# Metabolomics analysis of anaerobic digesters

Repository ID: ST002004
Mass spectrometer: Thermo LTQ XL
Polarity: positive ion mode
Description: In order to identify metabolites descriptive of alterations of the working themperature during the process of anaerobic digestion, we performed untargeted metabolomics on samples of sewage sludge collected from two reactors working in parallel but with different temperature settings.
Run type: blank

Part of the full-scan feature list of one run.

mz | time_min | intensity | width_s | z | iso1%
146.094 | 8.11 | 1.3e4 | 12 | - | -
100.112 | 8.11 | 6.5e3 | 19 | - | -
164.098 | 8.11 | 6.4e3 | 15 | - | -
79.990 | 8.11 | 6.2e3 | 11 | - | -
547.401 | 8.13 | 6.5e3 | 24 | - | -
165.113 | 8.14 | 2.5e5 | 74 | - | -
164.106 | 8.14 | 3.8e4 | 9 | - | -
170.128 | 8.14 | 2.0e4 | 38 | - | -
164.120 | 8.14 | 9.7e3 | 16 | - | -
95.060 | 8.14 | 9.5e3 | 16 | - | -
194.694 | 8.14 | 6.3e3 | 68 | - | -
56.049 | 8.14 | 5.5e3 | 12 | - | -
281.189 | 8.14 | 5.2e3 | 12 | - | -
286.106 | 8.16 | 1.4e4 | 5 | - | -
286.122 | 8.16 | 1.0e4 | 5 | - | -
97.076 | 8.16 | 9.7e3 | 11 | - | -
172.152 | 8.16 | 6.7e3 | 9 | - | -
60.044 | 8.17 | 3.6e5 | 6 | - | -
146.099 | 8.17 | 7.1e3 | 33 | - | -
166.116 | 8.19 | 5.9e3 | 12 | - | -
164.121 | 8.22 | 8.2e3 | 4 | - | -
274.274 | 8.23 | 1.8e4 | 25 | - | -
114.091 | 8.25 | 1.7e4 | 26 | - | -
219.017 | 8.25 | 8.0e3 | 17 | - | -
60.044 | 8.26 | 3.1e5 | 4 | - | -
64.015 | 8.26 | 2.5e5 | 12 | - | -
107.055 | 8.26 | 6.9e3 | 35 | - | -
328.320 | 8.26 | 6.7e3 | 10 | - | -
526.430 | 8.26 | 6.6e3 | 6 | - | -
356.352 | 8.26 | 5.7e3 | 9 | - | -
82.970 | 8.26 | 5.7e3 | 15 | - | -
268.097 | 8.28 | 2.1e4 | 25 | - | -
287.116 | 8.29 | 1.0e5 | 74 | - | -
164.118 | 8.29 | 1.1e4 | 24 | - | -
480.280 | 8.29 | 6.0e3 | 15 | - | -
60.044 | 8.31 | 3.7e5 | 4 | - | -
326.066 | 8.31 | 9.5e3 | 19 | - | -
119.089 | 8.31 | 8.2e3 | 6 | - | -
213.934 | 8.31 | 6.5e3 | 6 | - | -
165.109 | 8.32 | 1.3e5 | 6 | 1 | 6
164.106 | 8.32 | 3.7e4 | 14 | - | -
164.140 | 8.32 | 9.3e3 | 25 | - | -
111.091 | 8.32 | 8.2e3 | 27 | - | -
139.990 | 8.32 | 5.3e3 | 9 | - | -
158.985 | 8.34 | 7.2e3 | 15 | - | -
151.096 | 8.34 | 6.8e3 | 5 | - | -
104.992 | 8.35 | 1.8e4 | 24 | - | -
164.079 | 8.35 | 8.8e3 | 26 | - | -
87.091 | 8.35 | 6.1e3 | 15 | - | -
56.049 | 8.35 | 5.4e3 | 10 | - | -
60.044 | 8.37 | 3.3e5 | 5 | - | -
64.015 | 8.37 | 3.1e5 | 5 | - | -
81.987 | 8.37 | 2.3e4 | 27 | - | -
306.263 | 8.37 | 1.1e4 | 22 | - | -
81.044 | 8.37 | 1.0e4 | 25 | - | -
95.024 | 8.37 | 7.4e3 | 8 | - | -
463.305 | 8.38 | 1.1e4 | 8 | - | -
96.921 | 8.38 | 9.8e3 | 62 | - | -
524.305 | 8.38 | 9.6e3 | 4 | - | -
105.042 | 8.38 | 8.9e3 | 16 | - | -
172.152 | 8.38 | 7.0e3 | 9 | - | -
104.739 | 8.38 | 5.8e3 | 26 | - | -
288.116 | 8.40 | 9.9e3 | 11 | - | -
73.076 | 8.40 | 6.9e3 | 6 | - | -
150.094 | 8.40 | 5.2e3 | 5 | - | -
123.089 | 8.43 | 2.3e4 | 9 | - | -
611.354 | 8.43 | 5.9e3 | 7 | - | -
114.091 | 8.44 | 1.4e4 | 14 | - | -
326.067 | 8.44 | 1.3e4 | 32 | - | -
459.351 | 8.44 | 8.0e3 | 7 | - | -
438.378 | 8.44 | 6.5e3 | 18 | - | -
286.106 | 8.46 | 1.6e4 | 17 | - | -
163.968 | 8.46 | 9.1e3 | 30 | - | -
123.072 | 8.46 | 6.6e3 | 11 | - | -
200.023 | 8.47 | 3.2e5 | 27 | - | -
81.987 | 8.47 | 1.6e4 | 15 | - | -
286.100 | 8.47 | 6.3e3 | 5 | - | -
120.966 | 8.49 | 4.1e4 | 27 | - | -
398.002 | 8.49 | 1.4e4 | 16 | - | -
123.087 | 8.49 | 9.7e3 | 15 | - | -
129.102 | 8.49 | 5.9e3 | 17 | - | -
60.044 | 8.52 | 3.4e5 | 10 | - | -
64.015 | 8.52 | 2.9e5 | 9 | - | -
181.028 | 8.52 | 1.3e5 | 38 | - | -
104.992 | 8.52 | 1.8e4 | 6 | - | -
288.117 | 8.52 | 1.5e4 | 9 | - | -
97.076 | 8.52 | 1.0e4 | 12 | - | -
87.091 | 8.52 | 8.3e3 | 15 | - | -
82.970 | 8.52 | 7.9e3 | 12 | - | -
73.076 | 8.53 | 8.2e3 | 22 | - | -
261.130 | 8.53 | 5.8e3 | 15 | - | -
286.107 | 8.55 | 2.3e4 | 11 | - | -
109.076 | 8.55 | 1.8e4 | 22 | - | -
503.333 | 8.55 | 5.2e3 | 11 | - | -
60.057 | 8.56 | 1.0e4 | 14 | - | -
309.098 | 8.58 | 7.7e3 | 17 | - | -
61.047 | 8.58 | 5.5e3 | 5 | - | -
338.967 | 8.60 | 7.7e3 | 15 | - | -
140.003 | 8.60 | 6.4e3 | 12 | - | -
289.113 | 8.61 | 8.0e3 | 58 | - | -
480.279 | 8.61 | 7.4e3 | 31 | - | -
104.106 | 8.61 | 5.9e3 | 5 | - | -
384.025 | 8.64 | 5.4e3 | 6 | - | -
164.106 | 8.66 | 2.3e4 | 9 | - | -
277.104 | 8.66 | 5.9e3 | 6 | - | -
158.985 | 8.66 | 5.4e3 | 10 | - | -
524.305 | 8.67 | 7.2e3 | 25 | - | -
482.405 | 8.67 | 5.7e3 | 10 | - | -
60.044 | 8.69 | 3.6e5 | 9 | - | -
287.116 | 8.69 | 1.2e5 | 22 | 1 | 9
64.015 | 8.70 | 3.0e5 | 12 | - | -
112.895 | 8.70 | 2.2e4 | 46 | - | -
164.117 | 8.70 | 1.3e4 | 16 | - | -
286.101 | 8.70 | 9.8e3 | 9 | - | -
286.128 | 8.70 | 8.9e3 | 12 | - | -
464.306 | 8.70 | 8.0e3 | 6 | - | -
262.981 | 8.70 | 6.4e3 | 7 | - | -
139.990 | 8.70 | 6.3e3 | 10 | - | -
83.060 | 8.72 | 1.0e4 | 20 | - | -
146.094 | 8.72 | 8.5e3 | 16 | - | -
286.098 | 8.72 | 7.7e3 | 11 | - | -
207.159 | 8.73 | 8.3e3 | 29 | - | -
151.096 | 8.73 | 7.3e3 | 24 | - | -
60.044 | 8.75 | 3.2e5 | 11 | - | -
123.094 | 8.75 | 1.2e4 | 10 | - | -
269.101 | 8.75 | 8.5e3 | 12 | - | -
95.060 | 8.75 | 6.5e3 | 4 | - | -
95.024 | 8.75 | 6.0e3 | 5 | - | -
321.131 | 8.76 | 5.7e3 | 8 | - | -
268.097 | 8.78 | 1.2e4 | 11 | - | -
286.124 | 8.78 | 1.1e4 | 7 | - | -
74.096 | 8.79 | 1.1e5 | 49 | - | -
325.072 | 8.81 | 1.8e4 | 21 | - | -
326.067 | 8.81 | 1.4e4 | 13 | - | -
267.171 | 8.81 | 7.2e3 | 12 | - | -
165.109 | 8.82 | 5.5e4 | 11 | - | -
309.098 | 8.82 | 1.0e4 | 18 | - | -
60.349 | 8.82 | 8.1e3 | 86 | - | -
163.968 | 8.82 | 7.9e3 | 5 | - | -
64.015 | 8.84 | 3.4e5 | 9 | - | -
136.940 | 8.84 | 9.3e4 | 34 | - | -
105.042 | 8.84 | 1.3e4 | 39 | - | -
79.029 | 8.85 | 7.3e3 | 14 | - | -
56.049 | 8.85 | 5.8e3 | 5 | - | -
104.992 | 8.87 | 2.8e4 | 12 | - | -
458.347 | 8.87 | 2.1e4 | 41 | 1 | 23
98.975 | 8.87 | 8.1e3 | 5 | - | -
288.117 | 8.88 | 1.3e4 | 24 | - | -
199.180 | 8.88 | 7.9e3 | 20 | - | -
378.321 | 8.88 | 7.0e3 | 28 | - | -
172.152 | 8.88 | 5.1e3 | 8 | - | -
286.120 | 8.90 | 2.2e4 | 29 | - | -
286.107 | 8.90 | 1.9e4 | 13 | - | -
83.060 | 8.90 | 9.0e3 | 6 | - | -
164.106 | 8.91 | 3.1e4 | 5 | - | -
414.322 | 8.91 | 1.2e4 | 14 | - | -
164.049 | 8.91 | 5.7e3 | 19 | - | -
112.895 | 8.93 | 2.5e4 | 31 | - | -
81.988 | 8.93 | 2.2e4 | 6 | - | -
60.044 | 8.94 | 3.2e5 | 5 | - | -
164.116 | 8.94 | 6.5e3 | 13 | - | -
277.104 | 8.94 | 5.6e3 | 5 | - | -
129.102 | 8.97 | 9.2e3 | 37 | - | -
165.109 | 8.99 | 7.1e4 | 12 | - | -
98.975 | 8.99 | 1.4e4 | 16 | - | -
81.987 | 9.00 | 3.2e4 | 41 | - | -
178.125 | 9.00 | 2.0e4 | 19 | - | -
96.921 | 9.03 | 1.6e4 | 31 | - | -
309.098 | 9.03 | 1.2e4 | 5 | - | -
193.144 | 9.03 | 9.2e3 | 11 | - | -
83.060 | 9.03 | 8.8e3 | 21 | - | -
611.354 | 9.03 | 7.9e3 | 32 | - | -
60.044 | 9.05 | 3.4e5 | 10 | - | -
266.157 | 9.05 | 1.6e4 | 32 | - | -
146.094 | 9.05 | 1.4e4 | 23 | - | -
326.066 | 9.06 | 2.0e4 | 29 | - | -
213.934 | 9.06 | 9.7e3 | 40 | - | -
177.142 | 9.06 | 8.1e3 | 5 | - | -
124.095 | 9.09 | 1.4e4 | 35 | - | -
499.373 | 9.09 | 1.4e4 | 52 | - | -
345.170 | 9.09 | 1.3e4 | 11 | - | -
60.057 | 9.09 | 1.3e4 | 8 | - | -
151.096 | 9.09 | 7.2e3 | 10 | - | -
324.060 | 9.09 | 6.6e3 | 7 | - | -
104.107 | 9.11 | 1.0e4 | 8 | - | -
54.239 | 9.11 | 5.4e3 | 5 | - | -
365.157 | 9.14 | 5.2e3 | 5 | - | -
136.940 | 9.15 | 2.0e5 | 17 | - | -
286.121 | 9.15 | 1.8e4 | 24 | - | -
104.107 | 9.15 | 1.3e4 | 5 | - | -
122.964 | 9.15 | 9.9e3 | 12 | - | -
286.128 | 9.15 | 8.9e3 | 9 | - | -
289.112 | 9.15 | 7.6e3 | 7 | - | -
98.918 | 9.15 | 6.6e3 | 17 | - | -
286.105 | 9.17 | 2.6e4 | 12 | - | -
204.995 | 9.17 | 6.6e3 | 7 | - | -
140.001 | 9.18 | 2.7e5 | 51 | - | -
309.098 | 9.18 | 1.0e4 | 13 | - | -
165.109 | 9.20 | 5.2e4 | 7 | - | -
104.992 | 9.20 | 2.7e4 | 6 | - | -
117.113 | 9.21 | 1.1e5 | 29 | - | -
105.042 | 9.21 | 1.2e4 | 44 | - | -
480.280 | 9.21 | 7.8e3 | 14 | - | -
247.166 | 9.21 | 7.5e3 | 22 | - | -
123.091 | 9.23 | 3.5e5 | 14 | - | -
234.917 | 9.23 | 6.3e3 | 4 | - | -
79.029 | 9.23 | 5.0e3 | 10 | - | -
206.046 | 9.24 | 1.0e4 | 29 | - | -
80.993 | 9.24 | 9.2e3 | 29 | - | -
198.950 | 9.24 | 8.9e3 | 12 | - | -
177.142 | 9.24 | 7.9e3 | 8 | - | -
208.044 | 9.24 | 5.2e3 | 14 | - | -
155.087 | 9.26 | 1.5e4 | 34 | - | -
456.351 | 9.26 | 8.6e3 | 36 | - | -
59.063 | 9.26 | 6.7e3 | 4 | - | -
181.028 | 9.27 | 2.1e5 | 73 | - | -
153.090 | 9.27 | 5.4e4 | 27 | - | -
178.125 | 9.27 | 2.9e4 | 27 | - | -
267.171 | 9.27 | 9.7e3 | 16 | - | -
164.106 | 9.29 | 2.1e4 | 12 | - | -
309.097 | 9.29 | 1.3e4 | 13 | - | -
158.985 | 9.29 | 1.1e4 | 29 | - | -
123.091 | 9.30 | 2.5e5 | 4 | - | -
112.895 | 9.30 | 3.4e4 | 26 | - | -
179.035 | 9.30 | 1.4e4 | 12 | - | -
286.098 | 9.30 | 1.1e4 | 17 | - | -
77.070 | 9.30 | 8.8e3 | 14 | - | -
170.146 | 9.30 | 7.8e3 | 22 | - | -
311.095 | 9.30 | 6.6e3 | 13 | - | -
455.347 | 9.32 | 2.3e4 | 48 | - | -
362.025 | 9.32 | 1.1e4 | 9 | - | -
114.893 | 9.32 | 8.5e3 | 38 | - | -
166.113 | 9.32 | 8.2e3 | 7 | - | -
202.027 | 9.32 | 8.1e3 | 14 | - | -
74.096 | 9.33 | 1.1e5 | 26 | - | -
204.015 | 9.33 | 1.4e4 | 49 | - | -
260.044 | 9.33 | 1.3e4 | 23 | - | -
199.180 | 9.33 | 8.9e3 | 4 | - | -
384.025 | 9.33 | 7.4e3 | 9 | - | -
411.321 | 9.35 | 1.0e4 | 53 | - | -
463.305 | 9.35 | 9.3e3 | 6 | - | -
270.093 | 9.35 | 6.8e3 | 13 | - | -
59.073 | 9.36 | 1.3e4 | 41 | - | -
59.047 | 9.36 | 1.3e4 | 60 | - | -
325.073 | 9.38 | 3.4e4 | 23 | - | -
200.018 | 9.38 | 1.1e4 | 30 | - | -
158.985 | 9.38 | 7.9e3 | 16 | - | -
141.005 | 9.38 | 6.6e3 | 14 | - | -
114.892 | 9.39 | 1.4e4 | 9 | - | -
324.062 | 9.39 | 1.0e4 | 15 | - | -
269.101 | 9.41 | 7.1e3 | 6 | - | -
144.982 | 9.41 | 6.6e3 | 7 | - | -
64.015 | 9.42 | 3.6e5 | 7 | - | -
60.044 | 9.42 | 3.4e5 | 4 | - | -
136.940 | 9.42 | 3.3e5 | 16 | - | -
286.106 | 9.42 | 2.2e4 | 37 | - | -
286.123 | 9.42 | 2.2e4 | 12 | - | -
206.046 | 9.42 | 9.7e3 | 10 | - | -
81.044 | 9.42 | 6.0e3 | 7 | - | -
165.109 | 9.44 | 7.4e4 | 11 | - | -
524.305 | 9.44 | 8.8e3 | 37 | - | -
140.001 | 9.45 | 2.5e5 | 28 | - | -
316.985 | 9.45 | 2.3e4 | 52 | - | -
183.047 | 9.45 | 1.0e4 | 23 | - | -
98.918 | 9.45 | 6.7e3 | 5 | - | -
325.072 | 9.47 | 3.8e4 | 6 | - | -
324.076 | 9.47 | 1.2e4 | 7 | - | -
170.128 | 9.48 | 1.1e5 | 25 | - | -
166.113 | 9.48 | 5.4e3 | 5 | - | -
139.991 | 9.50 | 6.7e3 | 4 | - | -
324.061 | 9.51 | 1.3e4 | 28 | - | -
256.938 | 9.51 | 7.4e3 | 11 | - | -
56.049 | 9.51 | 6.9e3 | 28 | - | -
325.072 | 9.53 | 4.6e4 | 4 | - | -
200.026 | 9.53 | 1.8e4 | 17 | - | -
391.284 | 9.53 | 1.3e4 | 7 | - | -
171.132 | 9.53 | 9.6e3 | 9 | - | -
400.000 | 9.53 | 9.1e3 | 5 | - | -
199.180 | 9.53 | 8.0e3 | 12 | - | -
196.952 | 9.54 | 1.4e5 | 78 | - | -
256.973 | 9.54 | 2.9e4 | 65 | - | -
297.991 | 9.54 | 2.2e4 | 100 | - | -
270.093 | 9.54 | 6.5e3 | 7 | - | -
60.044 | 9.56 | 3.2e5 | 4 | - | -
81.987 | 9.56 | 4.8e4 | 98 | - | -
263.178 | 9.56 | 1.3e4 | 13 | - | -
286.101 | 9.56 | 1.3e4 | 18 | - | -
151.096 | 9.56 | 1.0e4 | 10 | - | -
118.086 | 9.57 | 1.5e5 | 30 | - | -
278.955 | 9.57 | 3.6e4 | 38 | - | -
218.943 | 9.59 | 1.6e4 | 57 | - | -
256.964 | 9.60 | 1.9e4 | 65 | - | -
198.950 | 9.60 | 9.8e3 | 33 | - | -
112.896 | 9.62 | 2.8e4 | 8 | - | -
546.399 | 9.62 | 1.1e4 | 19 | - | -
165.107 | 9.62 | 9.3e3 | 10 | - | -
77.071 | 9.62 | 9.2e3 | 20 | - | -
124.086 | 9.63 | 5.7e3 | 13 | - | -
120.966 | 9.65 | 1.7e5 | 40 | - | -
325.072 | 9.66 | 5.7e4 | 8 | - | -
112.895 | 9.66 | 3.1e4 | 43 | - | -
286.122 | 9.66 | 2.4e4 | 8 | - | -
419.277 | 9.66 | 1.7e4 | 10 | - | -
158.985 | 9.66 | 1.5e4 | 12 | - | -
327.070 | 9.66 | 8.1e3 | 8 | - | -
114.102 | 9.66 | 7.8e3 | 10 | - | -
274.274 | 9.66 | 7.0e3 | 8 | - | -
202.027 | 9.66 | 6.7e3 | 10 | - | -
98.965 | 9.66 | 5.0e3 | 13 | - | -
267.172 | 9.68 | 9.7e3 | 14 | - | -
165.109 | 9.69 | 1.3e5 | 15 | - | -
234.917 | 9.69 | 1.1e4 | 7 | - | -
182.031 | 9.69 | 1.1e4 | 47 | - | -
365.157 | 9.69 | 7.6e3 | 6 | - | -
118.086 | 9.72 | 1.8e5 | 9 | - | -
141.005 | 9.72 | 7.8e3 | 13 | - | -
324.048 | 9.72 | 5.2e3 | 4 | - | -
60.044 | 9.74 | 3.5e5 | 13 | - | -
120.966 | 9.74 | 1.8e5 | 17 | - | -
74.096 | 9.74 | 1.5e5 | 48 | - | -
200.019 | 9.74 | 1.2e4 | 8 | - | -
122.964 | 9.74 | 9.9e3 | 12 | - | -
345.166 | 9.74 | 9.5e3 | 14 | - | -
193.142 | 9.74 | 7.5e3 | 23 | - | -
139.991 | 9.74 | 7.3e3 | 12 | - | -
193.144 | 9.74 | 7.2e3 | 5 | - | -
146.099 | 9.75 | 1.3e4 | 10 | - | -
213.934 | 9.75 | 8.3e3 | 8 | - | -
88.075 | 9.77 | 1.1e5 | 53 | - | -
286.129 | 9.77 | 1.2e4 | 14 | - | -
284.084 | 9.77 | 7.5e3 | 12 | - | -
256.939 | 9.77 | 5.8e3 | 7 | - | -
136.940 | 9.78 | 3.5e5 | 32 | - | -
458.636 | 9.78 | 9.1e3 | 9 | - | -
286.183 | 9.78 | 7.3e3 | 11 | - | -
326.067 | 9.80 | 5.2e4 | 24 | - | -
294.929 | 9.80 | 2.7e4 | 55 | - | -
165.109 | 9.81 | 1.1e5 | 7 | 1 | 7
138.938 | 9.81 | 2.9e4 | 55 | - | -
136.941 | 9.81 | 1.1e4 | 11 | - | -
286.120 | 9.83 | 4.3e4 | 13 | - | -
309.098 | 9.83 | 2.5e4 | 30 | - | -
354.941 | 9.83 | 1.8e4 | 62 | - | -
237.978 | 9.83 | 1.4e4 | 6 | - | -
611.354 | 9.83 | 9.9e3 | 29 | - | -
459.350 | 9.83 | 5.6e3 | 5 | - | -
164.113 | 9.84 | 4.6e4 | 4 | - | -
286.108 | 9.84 | 4.2e4 | 18 | - | -
268.096 | 9.84 | 2.5e4 | 5 | - | -
286.093 | 9.84 | 8.3e3 | 8 | - | -
158.996 | 9.86 | 1.0e5 | 66 | - | -
326.067 | 9.86 | 5.5e4 | 21 | - | -
104.992 | 9.86 | 5.1e4 | 59 | - | -
201.026 | 9.86 | 3.7e4 | 87 | - | -
398.002 | 9.86 | 1.5e4 | 22 | - | -
104.107 | 9.86 | 1.2e4 | 34 | - | -
66.149 | 9.86 | 1.0e4 | 64 | - | -
207.158 | 9.86 | 8.8e3 | 14 | - | -
164.114 | 9.87 | 2.8e4 | 6 | - | -
164.117 | 9.87 | 1.3e4 | 12 | - | -
391.284 | 9.87 | 1.2e4 | 42 | - | -
176.139 | 9.89 | 3.1e5 | 29 | - | -
117.113 | 9.89 | 1.7e4 | 8 | - | -
98.975 | 9.89 | 1.4e4 | 22 | - | -
151.096 | 9.89 | 1.0e4 | 20 | - | -
243.287 | 9.89 | 8.8e3 | 17 | - | -
305.087 | 9.90 | 1.4e4 | 17 | - | -
166.113 | 9.90 | 9.1e3 | 22 | - | -
268.097 | 9.92 | 3.7e4 | 4 | 1 | 24
286.126 | 9.92 | 1.4e4 | 31 | - | -
524.305 | 9.92 | 1.0e4 | 11 | - | -
122.964 | 9.93 | 1.1e4 | 23 | - | -
105.042 | 9.95 | 2.1e4 | 29 | - | -
309.098 | 9.96 | 2.4e4 | 9 | - | -
202.969 | 9.96 | 1.3e4 | 10 | - | -
156.041 | 9.98 | 1.3e4 | 32 | - | -
77.071 | 9.98 | 8.8e3 | 29 | - | -
178.125 | 9.99 | 5.2e4 | 17 | - | -
200.019 | 9.99 | 1.2e4 | 4 | - | -
94.929 | 9.99 | 1.1e4 | 7 | - | -
480.279 | 9.99 | 1.1e4 | 53 | - | -
254.156 | 9.99 | 1.1e4 | 12 | - | -
288.121 | 9.99 | 9.6e3 | 9 | - | -
553.207 | 9.99 | 8.9e3 | 19 | - | -
81.044 | 9.99 | 8.4e3 | 22 | - | -
120.966 | 10.01 | 1.4e5 | 4 | - | -
286.120 | 10.01 | 5.4e4 | 7 | - | -
286.106 | 10.01 | 4.8e4 | 20 | - | -
384.081 | 10.01 | 3.7e4 | 47 | - | -
303.067 | 10.01 | 3.2e4 | 10 | - | -
324.076 | 10.01 | 1.9e4 | 5 | - | -
320.094 | 10.01 | 1.8e4 | 7 | - | -
96.921 | 10.01 | 1.7e4 | 25 | - | -
105.042 | 10.01 | 1.5e4 | 5 | - | -
546.399 | 10.01 | 1.2e4 | 30 | - | -
406.072 | 10.01 | 7.3e3 | 13 | - | -
206.046 | 10.01 | 6.5e3 | 8 | - | -
79.991 | 10.01 | 6.3e3 | 5 | - | -
422.037 | 10.01 | 5.4e3 | 7 | - | -
141.005 | 10.02 | 6.4e3 | 6 | - | -
